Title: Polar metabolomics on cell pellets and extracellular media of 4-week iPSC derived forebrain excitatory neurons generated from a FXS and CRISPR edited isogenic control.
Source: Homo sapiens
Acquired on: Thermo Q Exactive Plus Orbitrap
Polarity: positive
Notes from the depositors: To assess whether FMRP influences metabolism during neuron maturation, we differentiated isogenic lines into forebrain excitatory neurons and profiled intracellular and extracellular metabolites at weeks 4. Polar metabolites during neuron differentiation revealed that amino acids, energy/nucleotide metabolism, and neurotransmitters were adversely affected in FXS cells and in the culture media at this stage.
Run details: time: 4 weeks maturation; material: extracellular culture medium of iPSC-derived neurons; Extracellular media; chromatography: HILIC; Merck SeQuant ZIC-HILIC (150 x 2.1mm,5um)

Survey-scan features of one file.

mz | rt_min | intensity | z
432.238 | 2.02 | 5.6e6 | 1
393.286 | 2.02 | 3.9e6 | 1
376.259 | 2.02 | 2.1e6 | 1
387.180 | 2.04 | 2.9e7 | 1
404.207 | 2.04 | 1.5e7 | 1
105.070 | 2.04 | 3.3e6 | 1
267.122 | 2.04 | 2.0e6 | 1
121.065 | 2.04 | 1.4e6 | -
98.984 | 2.04 | 1.3e6 | -
97.029 | 2.09 | 2.7e6 | 1
492.125 | 2.09 | 2.2e6 | 1
856.316 | 2.09 | 1.0e6 | 1
470.143 | 2.12 | 8.3e8 | 1
206.104 | 2.12 | 1.1e8 | 1
136.062 | 2.12 | 5.2e7 | 1
939.279 | 2.12 | 4.7e7 | 1
265.047 | 2.12 | 3.5e7 | 1
98.985 | 2.12 | 5.1e6 | -
176.995 | 2.12 | 2.7e6 | 1
104.364 | 2.12 | 2.1e6 | -
117.535 | 2.12 | 1.8e6 | -
71.049 | 2.12 | 8.9e5 | -
160.062 | 2.12 | 8.2e5 | -
140.011 | 2.14 | 4.3e6 | -
207.101 | 2.14 | 2.4e6 | 1
119.035 | 2.14 | 1.2e6 | -
71.048 | 2.14 | 1.2e6 | -
137.059 | 2.14 | 1.0e6 | -
240.180 | 2.16 | 2.4e6 | -
470.199 | 2.16 | 1.0e6 | -
408.187 | 2.21 | 1.4e7 | 1
961.261 | 2.26 | 1.5e6 | -
610.184 | 2.26 | 1.5e6 | -
226.180 | 2.33 | 2.1e6 | 1
244.191 | 2.35 | 1.1e6 | 1
309.148 | 2.40 | 1.0e7 | 1
171.149 | 2.40 | 3.0e6 | -
708.242 | 2.40 | 1.7e6 | 1
156.138 | 2.40 | 1.6e6 | 1
611.187 | 2.40 | 1.4e6 | -
